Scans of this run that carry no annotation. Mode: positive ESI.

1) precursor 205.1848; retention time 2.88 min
82.9922 / 5; 116.9686 / 4; 121.0625 / 3; 134.9801 / 4; 141.1238 / 4; 147.0397 / 3; 152.1651 / 4; 157.0439 / 5; 161.9718 / 3; 162.9723 / 7; 166.9914 / 4; 167.9828 / 5; 176.8312 / 3; 178.0531 / 5; 178.1190 / 100; 178.1594 / 4; 178.1859 / 4; 179.1242 / 14; 180.1061 / 6; 180.1236 / 3; 180.9777 / 6; 193.0470 / 3; 196.1298 / 4; 197.1324 / 4

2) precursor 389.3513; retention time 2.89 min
136.9701 / 8; 149.0211 / 5; 150.0322 / 5; 167.0351 / 4; 178.1204 / 8; 179.1194 / 5; 186.1999 / 4; 205.1306 / 100; 206.1342 / 18; 207.1312 / 4; 208.1010 / 4; 236.0401 / 4; 249.1139 / 5; 257.0463 / 4; 261.9923 / 5; 279.1572 / 3; 300.7637 / 4; 306.1746 / 4; 308.9713 / 5; 327.1943 / 3; 331.0930 / 3; 351.0559 / 5; 370.0666 / 4; 387.1366 / 4; 387.2262 / 4

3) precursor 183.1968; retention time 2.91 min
97.9675 / 12; 98.9674 / 7; 103.0001 / 9; 114.9523 / 7; 120.9926 / 8; 136.0689 / 9; 141.9580 / 7; 141.9786 / 9; 156.1366 / 100; 157.0939 / 5; 157.1394 / 12; 158.0580 / 9; 159.9650 / 7; 161.0265 / 7; 163.1110 / 6; 166.9966 / 6; 181.0796 / 5

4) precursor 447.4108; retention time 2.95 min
149.0930 / 52; 157.9179 / 45; 175.0438 / 100; 176.0358 / 73; 187.0590 / 60; 205.1417 / 75; 205.1636 / 64; 215.0822 / 48; 217.1068 / 61; 220.0038 / 48; 220.9285 / 55; 226.9492 / 70; 256.1890 / 51; 259.1466 / 70; 264.1677 / 52; 292.9276 / 62; 296.9251 / 47; 309.0678 / 45; 310.9386 / 51; 324.1601 / 87; 333.0875 / 52; 347.6827 / 57; 350.9032 / 51; 361.8752 / 61; 367.9149 / 47; 369.0684 / 61; 383.1761 / 48; 413.2122 / 61; 415.1438 / 49; 428.7293 / 53; 444.2431 / 52

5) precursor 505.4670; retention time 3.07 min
114.0963 / 64; 143.0856 / 57; 145.0967 / 70; 173.1307 / 64; 189.1632 / 44; 209.0812 / 61; 217.1269 / 51; 226.9493 / 54; 238.1421 / 52; 245.2351 / 64; 287.1529 / 52; 309.1345 / 63; 321.1865 / 56; 333.1276 / 52; 340.0049 / 52; 367.1522 / 51; 380.4315 / 55; 420.7087 / 47; 427.2360 / 45; 427.2847 / 48; 440.0092 / 51; 444.2475 / 44; 447.1418 / 60; 449.2312 / 55; 483.8180 / 46; 484.2558 / 46; 484.9742 / 45; 485.2560 / 85; 486.7988 / 55; 487.2642 / 100; 488.2354 / 55; 489.2428 / 46; 491.2606 / 46; 493.1234 / 54; 503.2377 / 48; 503.2884 / 57

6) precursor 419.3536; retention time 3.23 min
109.0997 / 6; 119.0828 / 6; 121.0954 / 6; 145.0111 / 6; 145.0986 / 6; 159.1155 / 7; 161.1306 / 6; 175.1490 / 7; 177.1596 / 5; 183.1140 / 6; 187.1462 / 16; 188.1497 / 6; 203.0997 / 6; 256.2216 / 6; 257.2236 / 15; 258.2275 / 8; 275.1287 / 7; 275.2343 / 42; 293.1328 / 6; 305.1356 / 6; 307.1587 / 6; 313.1412 / 6; 337.1698 / 6; 339.1883 / 5; 355.2258 / 8; 357.2020 / 8; 358.2150 / 7; 366.2198 / 7; 375.2202 / 6; 383.2205 / 43; 384.2203 / 15; 385.2223 / 6; 401.2336 / 100; 401.3106 / 6; 402.2345 / 24; 403.2342 / 6

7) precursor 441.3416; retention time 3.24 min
129.0184 / 63; 148.9813 / 61; 159.1105 / 51; 174.1401 / 70; 175.0761 / 58; 176.0384 / 56; 189.0892 / 57; 191.1084 / 58; 217.0887 / 54; 233.0843 / 45; 234.2279 / 54; 235.0905 / 53; 243.0959 / 44; 243.1424 / 44; 243.1673 / 63; 261.0014 / 47; 261.2137 / 61; 278.1244 / 45; 297.2159 / 99; 311.2230 / 45; 315.2340 / 54; 335.9626 / 56; 337.0576 / 47; 341.2019 / 48; 342.9316 / 58; 351.2189 / 52; 352.2276 / 51; 377.2015 / 47; 386.6663 / 65; 389.1666 / 55; 395.2098 / 60; 399.2120 / 100; 423.2680 / 61; 439.2278 / 47; 439.2998 / 62; 439.3416 / 49

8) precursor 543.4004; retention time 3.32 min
134.0318 / 56; 181.0448 / 64; 204.1078 / 86; 206.0397 / 56; 213.0327 / 66; 213.1229 / 52; 215.1144 / 79; 243.1301 / 66; 245.0731 / 59; 251.0273 / 56; 256.2210 / 85; 266.1443 / 56; 277.0405 / 55; 283.2099 / 51; 311.2336 / 60; 321.2187 / 52; 345.0907 / 53; 345.2021 / 71; 395.2234 / 59; 407.3081 / 64; 435.2515 / 71; 464.2515 / 56; 466.2276 / 52; 480.2576 / 67; 481.4706 / 85; 483.2405 / 58; 493.2154 / 53; 493.2737 / 53; 498.4934 / 63; 499.2267 / 100; 499.2629 / 59; 507.4899 / 68; 511.2757 / 60; 514.2489 / 67; 527.2583 / 74; 540.2678 / 64

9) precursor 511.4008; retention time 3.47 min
137.0922 / 8; 147.0737 / 8; 161.0541 / 8; 169.9021 / 8; 181.0091 / 25; 183.1016 / 8; 189.0538 / 8; 196.9232 / 8; 204.0681 / 10; 209.0813 / 8; 237.0344 / 100; 238.0401 / 14; 239.0366 / 12; 257.2222 / 11; 269.2241 / 9; 274.1206 / 8; 274.2293 / 10; 280.2158 / 8; 303.2019 / 9; 311.1671 / 8; 313.2027 / 8; 329.2372 / 8; 333.2419 / 13; 347.2232 / 11; 353.1772 / 7; 355.2258 / 76; 356.2253 / 27; 377.2791 / 10; 403.1906 / 8; 423.2882 / 10; 429.2491 / 10; 449.2820 / 9; 451.2353 / 8; 455.2443 / 8; 472.2679 / 8; 508.3081 / 8

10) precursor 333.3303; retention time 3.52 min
105.0671 / 11; 113.0953 / 15; 121.0973 / 10; 133.1015 / 26; 135.1156 / 10; 145.1159 / 10; 152.1407 / 12; 153.0881 / 21; 170.1043 / 11; 172.9501 / 14; 177.1411 / 11; 195.1178 / 11; 197.9828 / 11; 215.1380 / 11; 231.1155 / 11; 231.1805 / 10; 232.0617 / 11; 233.1494 / 11; 235.1708 / 11; 242.1042 / 12; 243.1739 / 11; 245.1510 / 10; 251.1660 / 12; 254.1136 / 11; 255.2062 / 17; 259.1724 / 10; 272.1192 / 11; 273.2220 / 20; 287.2350 / 24; 287.2611 / 13; 289.2439 / 10; 297.2194 / 31; 315.2312 / 100; 316.2354 / 17; 317.2383 / 21; 331.1897 / 22

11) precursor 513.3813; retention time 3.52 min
177.1332 / 8; 181.0088 / 51; 182.0114 / 8; 210.1154 / 8; 217.0712 / 7; 226.1197 / 7; 229.1003 / 8; 237.0371 / 18; 238.0446 / 9; 238.1206 / 8; 241.0620 / 7; 273.2383 / 9; 277.1431 / 9; 285.8629 / 9; 287.0720 / 7; 318.1980 / 8; 347.2230 / 16; 355.2246 / 100; 356.2272 / 28; 373.2300 / 17; 378.1490 / 9; 381.1653 / 8; 427.1613 / 8; 437.0757 / 9; 453.2644 / 13; 453.7339 / 7; 467.2825 / 8; 469.2857 / 7; 469.3381 / 8; 479.2558 / 7; 492.2578 / 10; 497.2346 / 12; 497.2872 / 12; 510.2728 / 13; 511.2171 / 10; 511.2669 / 38

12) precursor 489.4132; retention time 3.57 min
109.0961 / 22; 131.0835 / 32; 135.1179 / 30; 139.0367 / 30; 149.1322 / 22; 155.0311 / 26; 169.0463 / 29; 177.1626 / 21; 179.0727 / 23; 185.1336 / 33; 187.1451 / 32; 257.2226 / 45; 275.2417 / 30; 283.1314 / 32; 315.1378 / 25; 315.2285 / 28; 316.2408 / 21; 355.2239 / 28; 375.2338 / 22; 399.2465 / 23; 413.2920 / 24; 421.2292 / 29; 425.2271 / 25; 429.2574 / 24; 438.2461 / 22; 439.2460 / 23; 455.2674 / 36; 456.2749 / 25; 457.2531 / 53; 471.2701 / 68; 472.2704 / 37; 473.2489 / 66; 473.2864 / 100; 474.2918 / 28; 475.2897 / 26; 487.2549 / 45

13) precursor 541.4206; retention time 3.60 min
127.0441 / 9; 135.1123 / 8; 147.0425 / 8; 158.9602 / 10; 159.1107 / 8; 161.1301 / 8; 188.0758 / 8; 189.0433 / 8; 189.0923 / 8; 199.1456 / 10; 205.1327 / 9; 208.0774 / 14; 213.0367 / 100; 217.1595 / 8; 270.8855 / 10; 276.1739 / 8; 297.2138 / 14; 315.2327 / 14; 333.2400 / 24; 350.2706 / 8; 435.2480 / 8; 443.2708 / 14; 444.3111 / 8; 461.2463 / 8; 480.2627 / 11; 481.2524 / 9; 485.2248 / 9; 491.2349 / 8; 497.2581 / 13; 497.2991 / 8; 498.9918 / 9; 505.2585 / 9; 507.5041 / 11; 525.3099 / 8; 528.7359 / 8; 539.2722 / 14

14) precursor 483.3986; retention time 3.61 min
133.0983 / 7; 173.1256 / 7; 186.1405 / 6; 187.1436 / 7; 195.0236 / 7; 207.0350 / 6; 227.1834 / 8; 241.1920 / 6; 255.1681 / 6; 256.2213 / 6; 263.1574 / 7; 273.2189 / 8; 273.7848 / 6; 275.2387 / 7; 277.9689 / 6; 315.2345 / 9; 318.2197 / 6; 341.2502 / 7; 344.7104 / 7; 365.1765 / 9; 380.1796 / 7; 395.6547 / 8; 426.2411 / 6; 431.2175 / 6; 432.6530 / 11; 439.2793 / 100; 440.2858 / 35; 441.2853 / 9; 445.2887 / 6; 455.2743 / 8; 457.3037 / 10; 458.2936 / 6; 463.2397 / 8; 467.2526 / 8; 480.3017 / 6; 481.2892 / 23

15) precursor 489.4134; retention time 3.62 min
109.0981 / 22; 133.0960 / 24; 135.1172 / 23; 145.0996 / 31; 149.0228 / 23; 153.0548 / 26; 154.0588 / 27; 159.1172 / 37; 161.1319 / 25; 179.0684 / 22; 187.1469 / 49; 189.1621 / 30; 197.0452 / 23; 199.1466 / 38; 201.1632 / 43; 241.1998 / 22; 255.2121 / 34; 256.2171 / 23; 257.2242 / 33; 273.2231 / 28; 275.2344 / 100; 297.2175 / 25; 315.2326 / 59; 316.2367 / 34; 333.2409 / 72; 363.1800 / 23; 393.2419 / 24; 447.2824 / 29; 454.2744 / 24; 455.2781 / 44; 471.2725 / 94; 472.2795 / 54; 473.2930 / 62; 474.2873 / 23; 475.2765 / 43; 487.2578 / 50

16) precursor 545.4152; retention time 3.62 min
125.0201 / 5; 151.0775 / 7; 159.1129 / 6; 165.0841 / 5; 167.0334 / 5; 168.1379 / 6; 187.0021 / 6; 187.0992 / 6; 207.0551 / 8; 213.0371 / 100; 214.0394 / 15; 231.0416 / 5; 244.8740 / 6; 335.1320 / 6; 345.1871 / 5; 355.2196 / 15; 357.2238 / 5; 360.8810 / 8; 363.6685 / 8; 375.2182 / 5; 414.2085 / 5; 416.1992 / 5; 425.3049 / 6; 457.3017 / 6; 462.2394 / 11; 477.2410 / 6; 478.2456 / 6; 481.2464 / 8; 483.2687 / 14; 498.2496 / 5; 505.2923 / 6; 518.2239 / 5; 525.2493 / 5; 538.5630 / 5; 543.2375 / 10; 543.2906 / 5

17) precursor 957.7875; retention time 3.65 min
109.1022 / 9; 163.1493 / 9; 187.1409 / 8; 223.0203 / 7; 227.1414 / 7; 255.0727 / 8; 275.2490 / 7; 315.2238 / 7; 381.1890 / 7; 409.2716 / 23; 409.3108 / 7; 427.2604 / 6; 435.2621 / 7; 439.2819 / 17; 440.2850 / 7; 443.2783 / 9; 445.2844 / 7; 451.2476 / 11; 452.2436 / 9; 453.2595 / 26; 455.2476 / 7; 457.2888 / 13; 467.3256 / 7; 472.2421 / 10; 484.2737 / 8; 486.2550 / 8; 495.1630 / 7; 497.2493 / 100; 498.2537 / 42; 499.2483 / 12; 501.2881 / 10; 512.3114 / 7; 513.2415 / 7; 619.6122 / 8; 631.2114 / 8; 767.3674 / 7

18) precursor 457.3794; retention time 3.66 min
95.0817 / 9; 123.0431 / 13; 145.1010 / 10; 149.0219 / 7; 151.0383 / 8; 159.1131 / 7; 163.1112 / 8; 163.1464 / 9; 167.0894 / 8; 173.1334 / 12; 177.0592 / 7; 177.1668 / 10; 185.0469 / 10; 187.1453 / 8; 191.1805 / 11; 201.1716 / 7; 209.0887 / 10; 237.1564 / 8; 241.1919 / 11; 248.1511 / 7; 255.2085 / 9; 257.2229 / 10; 259.2407 / 7; 273.2238 / 7; 275.2298 / 7; 293.1907 / 9; 343.2304 / 8; 363.2620 / 8; 379.2602 / 16; 381.2768 / 41; 397.2693 / 13; 407.2571 / 15; 425.2673 / 48; 426.2838 / 8; 439.2437 / 7; 443.2784 / 100

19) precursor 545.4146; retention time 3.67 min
107.0913 / 6; 173.0549 / 7; 185.1347 / 6; 189.1578 / 6; 211.0186 / 6; 213.0373 / 100; 214.0358 / 12; 217.0069 / 6; 222.1045 / 6; 229.0346 / 6; 273.0411 / 6; 287.1262 / 6; 310.2237 / 6; 325.8537 / 6; 333.1859 / 8; 345.2388 / 6; 355.2176 / 10; 356.2240 / 6; 375.2335 / 7; 425.2268 / 6; 425.2884 / 7; 462.2382 / 9; 462.5588 / 6; 479.2381 / 7; 480.2403 / 14; 482.2965 / 6; 483.2821 / 8; 498.5070 / 6; 500.2189 / 7; 501.2910 / 6; 503.2898 / 9; 513.2079 / 6; 525.2821 / 6; 527.2678 / 8; 530.1868 / 6; 543.2928 / 24

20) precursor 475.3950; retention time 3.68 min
110.1023 / 10; 121.0978 / 9; 135.1156 / 13; 145.0992 / 9; 147.1158 / 10; 155.0312 / 19; 157.1002 / 9; 161.1333 / 10; 183.0292 / 11; 187.1487 / 19; 201.0385 / 12; 201.1611 / 11; 205.1575 / 9; 219.1812 / 10; 257.2240 / 37; 269.2229 / 13; 273.2202 / 10; 275.2373 / 30; 276.2397 / 14; 287.2367 / 14; 288.2377 / 10; 355.2283 / 9; 395.2563 / 13; 411.2509 / 19; 412.2547 / 9; 413.2674 / 21; 421.2366 / 12; 429.2626 / 36; 430.2713 / 15; 431.2787 / 13; 439.2501 / 27; 443.2819 / 9; 447.2722 / 10; 457.2585 / 100; 458.2602 / 41; 461.2888 / 11

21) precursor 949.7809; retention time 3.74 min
160.1238 / 7; 161.1275 / 8; 163.1425 / 10; 165.1250 / 5; 175.1460 / 8; 179.1518 / 5; 181.1227 / 6; 183.0246 / 8; 187.1557 / 6; 223.1004 / 5; 237.0873 / 6; 247.2056 / 6; 257.2228 / 8; 269.0995 / 5; 273.2189 / 5; 275.2399 / 8; 279.1346 / 8; 301.2546 / 5; 375.1861 / 6; 393.2478 / 5; 397.2399 / 5; 413.2685 / 12; 421.2465 / 6; 429.2612 / 8; 430.2600 / 6; 431.2801 / 14; 439.2432 / 6; 457.2630 / 16; 458.2634 / 6; 467.2957 / 5; 473.2547 / 5; 475.2678 / 100; 475.3824 / 6; 476.2725 / 44; 490.3355 / 5; 497.2496 / 7

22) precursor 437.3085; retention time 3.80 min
187.1489 / 61; 192.9891 / 88; 203.0857 / 66; 221.0263 / 83; 229.1278 / 100; 300.9229 / 83; 303.1222 / 63; 335.0808 / 76; 371.1205 / 71; 371.2700 / 63; 375.2141 / 64; 398.2752 / 71; 435.2423 / 59; 435.7997 / 88

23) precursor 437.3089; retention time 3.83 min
105.0705 / 77; 137.0572 / 66; 155.0828 / 53; 159.1130 / 64; 163.0297 / 56; 163.0704 / 61; 163.1085 / 64; 175.0762 / 84; 187.1434 / 51; 189.0920 / 64; 191.1497 / 56; 244.0991 / 59; 266.1443 / 71; 274.2259 / 54; 274.9480 / 59; 276.0742 / 63; 279.1342 / 64; 304.1206 / 64; 305.1243 / 57; 346.2375 / 63; 353.2552 / 77; 353.9815 / 54; 367.2589 / 50; 382.0982 / 53; 395.1482 / 56; 397.2156 / 56; 421.2599 / 51; 433.5056 / 57; 434.2872 / 100; 435.2349 / 80; 435.2685 / 67

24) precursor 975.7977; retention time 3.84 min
128.9484 / 5; 133.9903 / 4; 207.0243 / 5; 214.1000 / 4; 273.2152 / 4; 393.2764 / 7; 394.2745 / 5; 411.0473 / 4; 411.2793 / 4; 413.7425 / 5; 437.2006 / 5; 437.2664 / 8; 455.2719 / 11; 457.2745 / 6; 465.2757 / 5; 477.2622 / 5; 479.2360 / 4; 483.3148 / 4; 484.2296 / 5; 486.1931 / 4; 497.2359 / 4; 499.2662 / 100; 500.2682 / 33; 501.2711 / 7; 502.2321 / 5; 512.2479 / 5; 513.2933 / 5; 513.9517 / 5; 522.2535 / 4; 537.2375 / 5; 539.2877 / 5; 559.3354 / 5; 692.0707 / 4; 786.6684 / 5; 914.7745 / 5; 924.8887 / 5

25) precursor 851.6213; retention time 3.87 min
214.0883 / 2; 214.1757 / 2; 217.0829 / 3; 243.9405 / 2; 325.1570 / 2; 353.0424 / 2; 415.1805 / 3; 416.6819 / 2; 434.2930 / 2; 436.2939 / 2; 437.1339 / 2; 437.1921 / 100; 438.1969 / 28; 439.1999 / 11; 440.1998 / 3; 442.2743 / 2; 453.1830 / 2; 455.2142 / 2; 506.2891 / 2; 507.2387 / 2; 544.2988 / 2; 641.3121 / 2; 648.7225 / 2; 732.1775 / 2; 733.8745 / 3; 745.2596 / 2; 756.1481 / 2; 810.1183 / 3; 849.2151 / 2

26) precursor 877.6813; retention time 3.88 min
193.8802 / 4; 270.9702 / 4; 295.1450 / 5; 316.7479 / 5; 339.8801 / 6; 365.6857 / 5; 398.9623 / 4; 402.9027 / 5; 437.1929 / 100; 438.1938 / 27; 439.1957 / 16; 455.2142 / 5; 463.2394 / 3; 477.3186 / 5; 489.2867 / 4; 491.2561 / 4; 492.7876 / 6; 496.2789 / 4; 527.2490 / 7; 554.8596 / 5; 563.2574 / 4; 569.8691 / 4; 615.0187 / 5; 642.2113 / 4; 657.2850 / 6; 713.1780 / 4; 727.2056 / 5; 745.2977 / 4; 747.9128 / 4; 773.9067 / 6; 783.0782 / 4; 786.1158 / 5; 788.4719 / 5; 799.2247 / 5; 829.8897 / 5; 833.0167 / 5

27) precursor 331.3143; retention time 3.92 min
105.0706 / 39; 107.0955 / 65; 109.0628 / 50; 111.0500 / 53; 113.0574 / 43; 115.0570 / 50; 119.0851 / 39; 145.0993 / 66; 147.0786 / 52; 153.0949 / 50; 156.8871 / 47; 159.1156 / 66; 163.1086 / 40; 177.1307 / 100; 179.1096 / 85; 183.1151 / 41; 197.1411 / 47; 198.1118 / 48; 200.1221 / 40; 226.0661 / 43; 242.2066 / 40; 242.2438 / 47; 253.1758 / 40; 257.1904 / 44; 270.9148 / 39; 280.1393 / 50; 281.1260 / 46; 283.2016 / 41; 285.2344 / 38; 295.2068 / 69; 297.1484 / 70; 303.0531 / 45; 303.2332 / 51; 313.2274 / 39; 325.1752 / 40; 329.2063 / 43

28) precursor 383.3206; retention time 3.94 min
90.9797 / 100; 103.0347 / 76; 157.9980 / 65; 170.1043 / 95; 183.9289 / 75; 205.0440 / 78; 207.0262 / 78; 215.1493 / 67; 221.0706 / 89; 231.1683 / 85; 236.0983 / 71; 259.0442 / 82; 293.1519 / 75; 305.9485 / 69; 309.0959 / 82; 317.1588 / 78; 327.6590 / 89; 331.2054 / 84; 334.0688 / 89; 336.6742 / 93; 342.1582 / 73; 344.6841 / 93; 345.2327 / 44; 351.1605 / 64; 362.8753 / 82; 363.1938 / 64; 381.2002 / 76

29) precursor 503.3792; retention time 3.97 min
119.0845 / 45; 133.0267 / 42; 135.0448 / 47; 145.1013 / 54; 147.1241 / 40; 159.1170 / 52; 174.0742 / 40; 178.0583 / 54; 189.1684 / 69; 191.0422 / 47; 201.0291 / 41; 201.1602 / 66; 203.1846 / 66; 229.0141 / 100; 241.0492 / 43; 257.0482 / 56; 257.2263 / 59; 269.0428 / 47; 271.0641 / 61; 271.2090 / 42; 334.9381 / 44; 383.2381 / 46; 409.2412 / 46; 424.2572 / 46; 433.1901 / 40; 443.2774 / 44; 453.2671 / 43; 459.2708 / 49; 462.1855 / 44; 463.2438 / 71; 471.2757 / 59; 485.2360 / 53; 485.2863 / 41; 487.2747 / 51; 500.2793 / 52; 501.2744 / 56

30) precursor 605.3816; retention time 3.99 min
119.0849 / 15; 150.9501 / 13; 187.1514 / 11; 217.1590 / 13; 219.0249 / 14; 229.0158 / 13; 231.0593 / 11; 250.9972 / 45; 253.0040 / 14; 257.0432 / 15; 257.2286 / 12; 258.2440 / 14; 275.2249 / 11; 278.0513 / 15; 280.1488 / 12; 283.1978 / 12; 297.0828 / 15; 298.2189 / 12; 310.9701 / 12; 314.2102 / 12; 330.0800 / 14; 375.2329 / 15; 393.1608 / 13; 393.1924 / 12; 401.1669 / 12; 425.2631 / 11; 485.2259 / 14; 486.2585 / 12; 491.2513 / 13; 503.2368 / 17; 505.2490 / 12; 525.2248 / 100; 526.2288 / 42; 527.2354 / 14; 561.2267 / 13; 602.2944 / 12

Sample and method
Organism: Cyanobacteria
Acquired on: maXis
Preparation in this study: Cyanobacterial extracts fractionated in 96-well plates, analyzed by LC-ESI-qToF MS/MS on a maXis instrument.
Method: LC-ESI-qToF MS/MS, maXis
Study: Cyanobacteria
